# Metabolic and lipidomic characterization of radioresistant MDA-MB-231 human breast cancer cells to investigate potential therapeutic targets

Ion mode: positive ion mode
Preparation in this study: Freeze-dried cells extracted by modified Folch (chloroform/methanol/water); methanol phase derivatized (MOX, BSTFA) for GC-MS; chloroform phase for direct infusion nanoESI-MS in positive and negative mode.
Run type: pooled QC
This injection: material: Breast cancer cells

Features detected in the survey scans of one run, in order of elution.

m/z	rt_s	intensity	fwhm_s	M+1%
701.6	86	2.3e4	1	-
798.7	86	2.2e4	5	-
944.2	86	2.2e4	5	-
795.6	86	2.1e4	6	-
1034.5	86	2.0e4	3	-
824.8	86	2.0e4	5	-
703.4	86	2.5e4	3	-
590.7	86	2.0e4	10	-
687.3	86	1.9e4	4	-
1168.2	86	1.9e4	2	-
617.0	86	1.8e4	3	-
733.6	86	3.5e4	4	-
775.1	86	3.4e4	7	-
720.7	86	3.3e4	1	-
704.4	86	2.5e4	5	52
707.5	86	2.4e4	8	-
843.6	86	2.1e4	3	-
822.2	86	2.1e4	7	-
831.3	86	2.0e4	9	-
579.4	86	2.0e4	3	-
676.1	86	1.9e4	5	-
808.1	86	1.9e4	1	-
1070.4	86	1.9e4	4	-
1039.4	86	2.8e4	4	-
735.5	86	2.4e4	5	-
825.6	86	2.3e4	3	-
747.4	86	2.3e4	9	-
746.8	86	2.8e4	1	-
720.0	86	2.1e4	1	-
747.4	86	2.0e4	8	-
582.8	86	1.9e4	1	-
595.2	87	3.4e4	4	-
774.9	87	3.0e4	10	-
609.9	87	2.8e4	3	-
831.8	87	2.5e4	7	-
809.2	87	2.1e4	4	-
688.0	87	2.0e4	4	-
735.4	87	2.0e4	5	-
897.6	87	1.9e4	4	-
580.8	87	1.8e4	9	-
832.9	87	3.0e4	15	-
480.6	87	1.9e4	7	-
805.4	87	3.0e4	4	-
799.0	87	2.5e4	11	-
624.5	87	2.4e4	3	-
797.8	87	2.1e4	1	-
608.6	87	3.4e4	9	-
895.3	87	2.5e4	3	-
671.2	87	1.9e4	3	-
594.5	87	3.2e4	1	-
985.7	87	2.6e4	1	-
896.8	87	2.3e4	2	-
769.3	87	2.0e4	3	-
1030.1	87	1.9e4	4	62
632.9	87	1.8e4	9	-
777.1	87	1.8e4	3	-
630.8	87	1.8e4	8	-
808.6	87	2.8e4	10	-
720.0	87	2.5e4	1	-
624.8	87	2.4e4	2	-
806.3	87	2.2e4	15	-
1043.3	87	2.0e4	3	-
671.7	87	1.9e4	5	62
1087.8	87	1.9e4	1	-
1014.3	87	3.4e4	9	56
576.6	87	3.1e4	6	-
815.4	87	3.1e4	2	-
608.1	87	2.8e4	5	-
1169.4	87	2.6e4	4	-
1014.0	87	2.5e4	3	77
799.7	87	3.6e4	7	-
759.1	87	3.4e4	6	-
721.4	87	3.2e4	7	-
640.6	87	1.8e4	2	-
794.5	87	1.8e4	5	-
782.6	88	3.7e4	6	-
823.5	88	2.5e4	2	-
1043.8	88	2.0e4	5	-
752.2	88	1.9e4	4	-
608.8	88	3.7e4	18	-
812.6	88	2.4e4	10	-
1039.1	88	2.1e4	7	-
831.4	88	1.8e4	9	-
642.6	88	2.2e4	5	-
706.3	88	2.2e4	3	-
591.7	88	2.2e4	5	-
799.3	88	2.1e4	3	-
719.7	88	2.1e4	3	-
1069.8	88	1.9e4	6	-
1041.4	88	1.9e4	2	-
791.2	88	1.9e4	2	-
532.2	88	3.6e4	7	-
782.6	88	3.2e4	12	-
805.1	88	3.0e4	13	-
612.1	88	2.5e4	5	-
822.8	88	2.3e4	10	-
623.2	88	2.3e4	12	-
824.9	88	2.2e4	11	-
809.6	88	2.2e4	3	-
628.2	88	2.1e4	2	-
718.9	88	1.9e4	2	-
773.2	88	1.9e4	1	-
508.7	88	3.3e4	7	-
611.3	88	3.2e4	2	-
585.1	88	2.8e4	4	-
744.5	88	2.3e4	6	-
824.9	88	2.1e4	14	-
821.8	88	1.9e4	1	-
796.7	88	2.7e4	6	-
821.2	88	2.5e4	3	-
796.6	88	2.5e4	7	-
720.7	88	3.7e4	1	31
810.4	88	3.2e4	1	64
596.2	88	2.3e4	5	-
704.3	88	2.2e4	6	-
794.5	88	2.2e4	8	77
1033.9	88	1.9e4	10	-
1043.6	88	2.2e4	2	-
986.4	88	2.1e4	3	-
811.4	88	2.1e4	4	-
824.4	88	2.0e4	1	-
759.5	89	3.2e4	4	-
1036.5	89	3.0e4	5	64
833.4	89	2.3e4	4	-
562.6	89	2.1e4	2	-
565.1	89	3.0e4	2	-
798.3	89	2.6e4	4	-
706.5	89	2.1e4	7	-
626.4	89	2.1e4	4	-
748.3	89	2.5e4	3	-
985.0	89	2.2e4	7	-
806.6	89	2.1e4	8	-
633.0	89	2.0e4	7	-
1040.7	89	2.0e4	3	-
577.4	89	2.5e4	8	-
508.9	89	2.1e4	1	-
687.0	89	2.1e4	4	-
640.1	89	1.8e4	4	-
813.3	89	1.8e4	2	-
1036.8	89	3.0e4	5	-
768.5	89	2.4e4	9	-
704.4	89	2.2e4	4	-
686.1	89	2.2e4	8	-
794.8	89	2.2e4	2	-
772.7	89	2.1e4	9	-
703.8	89	2.0e4	1	-
593.0	89	3.1e4	7	-
1168.4	89	2.1e4	14	-
831.3	89	2.0e4	1	-
735.5	89	2.0e4	4	-
576.4	89	3.4e4	3	-
577.1	89	2.8e4	11	-
640.7	89	1.8e4	3	-
832.8	89	2.6e4	7	-
1015.3	89	2.3e4	1	-
706.9	89	2.0e4	3	-
808.9	89	1.9e4	1	-
671.5	89	1.9e4	1	-
641.5	89	1.9e4	1	-
734.0	89	1.8e4	1	-
734.6	90	3.0e4	4	-
625.1	90	2.6e4	7	-
797.4	90	2.6e4	7	-
985.2	90	2.6e4	9	-
608.0	90	2.4e4	1	-
778.3	90	2.2e4	4	-
1062.9	90	2.2e4	1	-
631.1	90	2.0e4	4	-
763.1	90	1.9e4	3	-
719.3	90	1.9e4	6	-
597.8	90	1.9e4	3	-
791.8	90	1.9e4	1	-
746.7	90	3.1e4	3	-
585.0	90	2.4e4	9	56
608.3	90	2.4e4	1	-
578.3	90	2.4e4	1	-
790.4	90	2.3e4	1	-
622.5	90	2.2e4	3	-
776.5	90	2.1e4	3	-
600.8	90	2.1e4	9	-
521.8	90	2.0e4	1	-
564.2	90	3.0e4	11	-
810.4	90	2.9e4	4	-
733.4	90	2.9e4	1	-
625.0	90	2.6e4	9	-
733.6	90	3.8e4	7	-
815.4	90	2.7e4	9	-
610.0	90	3.2e4	2	-
609.6	90	3.2e4	3	-
805.3	90	2.8e4	3	-
614.9	90	2.5e4	2	-
792.6	90	2.4e4	2	-
718.1	90	2.1e4	2	-
793.1	90	2.0e4	3	-
616.6	90	1.9e4	8	-
730.5	90	2.1e4	4	-
1087.3	90	1.9e4	2	-
746.5	90	3.4e4	14	62
789.9	90	3.1e4	3	-
594.4	90	3.0e4	2	-
805.6	90	2.2e4	3	-
776.9	90	2.1e4	4	-
747.6	90	2.1e4	2	-
583.0	90	2.1e4	2	-
825.2	90	1.9e4	2	-
623.0	90	1.9e4	17	-
625.9	90	1.9e4	12	-
609.0	90	3.5e4	14	-
983.4	90	2.2e4	1	-
1037.1	90	2.1e4	3	-
607.9	90	2.0e4	2	-
816.8	91	3.6e4	5	-
985.6	91	3.0e4	7	-
576.7	91	2.6e4	12	-
734.7	91	2.6e4	1	-
1168.4	91	2.6e4	8	-
769.5	91	2.5e4	6	-
986.0	91	2.0e4	4	-
806.5	91	2.0e4	4	71
817.4	91	2.9e4	4	-
1037.8	91	2.1e4	8	82
593.8	91	2.0e4	1	-
1040.2	91	1.9e4	8	83
1034.5	91	1.9e4	5	-
825.8	91	1.8e4	12	-
781.5	91	2.5e4	1	-
607.1	91	2.3e4	8	-
537.2	91	2.3e4	7	-
616.0	91	2.1e4	3	-
774.5	91	2.0e4	2	-
895.4	91	3.2e4	8	-
1041.5	91	2.6e4	2	-
706.5	91	2.4e4	3	-
719.9	91	2.3e4	2	-
1008.8	91	2.2e4	4	-
596.8	91	2.1e4	8	-
630.9	91	2.1e4	8	-
782.2	91	2.2e4	2	-
563.9	91	2.2e4	5	-
626.0	91	2.1e4	11	-
670.1	91	1.8e4	1	-
1014.9	91	1.8e4	2	-
703.6	91	2.8e4	5	-
985.4	91	2.7e4	1	-
823.0	91	2.5e4	9	-
769.3	91	2.3e4	2	-
813.5	91	2.1e4	2	-
772.7	91	2.0e4	7	-
687.7	91	1.9e4	3	-
480.7	91	1.8e4	4	-
817.2	91	3.7e4	14	-
508.6	91	2.9e4	4	-
1042.4	91	2.1e4	12	-
1008.5	91	2.1e4	4	-
843.0	91	2.1e4	6	-
766.5	91	2.0e4	2	-
705.3	91	1.9e4	2	-
762.5	92	3.2e4	8	-
895.9	92	3.1e4	7	-
748.5	92	2.7e4	3	52
627.1	92	2.6e4	5	54
704.4	92	2.5e4	5	-
809.7	92	2.5e4	6	-
808.9	92	2.2e4	2	69
790.9	92	2.2e4	6	-
590.6	92	2.2e4	15	-
931.7	92	2.1e4	1	-
641.9	92	1.9e4	6	-
815.2	92	3.0e4	20	-
1035.8	92	3.0e4	2	-
564.5	92	2.3e4	8	-
718.2	92	2.1e4	3	-
522.6	92	2.0e4	7	-
840.8	92	2.0e4	4	-
1086.5	92	2.0e4	4	-
758.6	92	3.5e4	1	-
798.4	92	2.8e4	9	-
785.5	92	3.0e4	3	-
896.9	92	3.0e4	3	62
750.0	92	2.1e4	3	-
724.3	92	1.8e4	4	-
830.7	92	1.8e4	9	-
592.6	92	3.3e4	7	-
578.1	92	2.8e4	2	-
596.2	92	2.1e4	5	-
776.1	92	2.1e4	8	-
1043.2	92	1.8e4	8	-
585.2	92	3.7e4	2	-
810.6	92	3.0e4	6	78
735.5	92	2.6e4	6	-
562.8	92	2.4e4	2	-
1041.0	92	2.1e4	2	-
600.1	92	1.9e4	5	-
532.1	92	3.2e4	2	-
613.1	92	3.1e4	5	-
1014.5	92	3.0e4	10	-
615.1	92	2.8e4	6	-
780.4	92	2.1e4	5	-
763.4	92	2.1e4	5	-
796.0	92	2.8e4	5	66
746.8	92	2.3e4	1	-
777.1	92	2.0e4	3	-
687.4	92	2.0e4	15	-
837.7	92	1.9e4	2	65
825.0	93	3.3e4	2	-
799.6	93	3.3e4	4	-
784.1	93	2.6e4	3	-
624.9	93	2.5e4	14	-
704.5	93	2.3e4	7	60
537.1	93	2.0e4	7	-
601.0	93	2.7e4	2	-
576.0	93	2.5e4	6	-
686.0	93	2.2e4	10	-
706.8	93	1.8e4	1	-
1054.9	93	2.1e4	3	-
591.7	93	2.1e4	7	-
622.8	93	1.9e4	7	-
824.1	93	1.8e4	4	-
1169.2	93	1.8e4	3	77
707.6	93	1.8e4	5	-
822.7	93	2.7e4	14	-
832.4	93	2.4e4	2	-
595.8	93	2.3e4	10	-
598.6	93	2.3e4	14	-
607.2	93	2.2e4	20	-
1034.0	93	1.9e4	5	-
816.5	93	3.5e4	1	-
614.6	93	2.3e4	2	-
1033.4	93	2.2e4	4	82
792.3	93	2.6e4	1	-
830.7	93	2.1e4	8	-
809.2	93	2.1e4	5	-
895.6	93	3.3e4	12	-
611.9	93	2.8e4	5	-
782.8	93	2.6e4	3	-
812.5	93	2.5e4	8	-
616.0	93	2.3e4	3	-
986.2	93	2.2e4	10	-
773.1	93	2.2e4	5	-
754.5	93	2.0e4	2	-
773.1	93	1.9e4	3	-
1168.5	93	1.9e4	2	-
785.4	93	3.2e4	1	-
774.9	93	2.6e4	15	-
576.4	93	2.4e4	5	-
640.5	93	2.1e4	10	-
1041.5	93	2.0e4	1	-
685.0	93	2.0e4	8	-
598.6	93	2.0e4	7	-
1040.8	93	1.9e4	5	-
1156.2	93	1.8e4	2	-
594.4	94	3.7e4	4	-
811.8	94	2.9e4	2	-
1008.9	94	2.9e4	3	-
795.4	94	2.2e4	12	-
744.4	94	2.2e4	6	-
1071.4	94	2.0e4	1	-
817.8	94	3.1e4	10	-
734.5	94	2.9e4	4	-
532.0	94	2.6e4	5	-
684.1	94	2.1e4	8	-
627.9	94	1.9e4	2	-
823.3	94	1.8e4	2	-
1039.9	94	2.5e4	2	-
1035.9	94	2.3e4	1	-
795.5	94	2.3e4	4	-
1038.7	94	2.1e4	2	-
814.9	94	3.2e4	3	-
563.5	94	3.0e4	1	-
577.7	94	2.7e4	5	-
533.3	94	2.6e4	2	-
585.4	94	2.5e4	2	-
641.1	94	2.4e4	8	-
1035.3	94	2.4e4	23	-
834.5	94	2.4e4	3	-
579.9	94	2.3e4	10	-
825.2	94	2.2e4	6	-
687.3	94	2.2e4	6	-
806.7	94	1.9e4	2	-
798.7	94	1.9e4	1	-
625.7	94	1.8e4	1	-
615.1	94	2.9e4	4	-
593.2	94	2.5e4	4	-
834.2	94	2.4e4	6	-
579.5	94	1.9e4	5	-
1015.1	94	1.8e4	6	-
733.7	94	3.8e4	2	-
748.2	94	2.8e4	1	-
616.8	94	2.4e4	11	-
776.4	94	2.0e4	5	-
597.0	94	2.0e4	6	-
794.5	94	2.8e4	5	-
796.1	94	2.7e4	4	-
627.1	94	2.4e4	6	-
896.8	94	2.3e4	7	-
919.3	94	2.0e4	2	-
617.2	94	2.0e4	2	-
609.1	94	3.7e4	10	-
1041.6	94	1.8e4	18	-
609.7	95	3.1e4	8	-
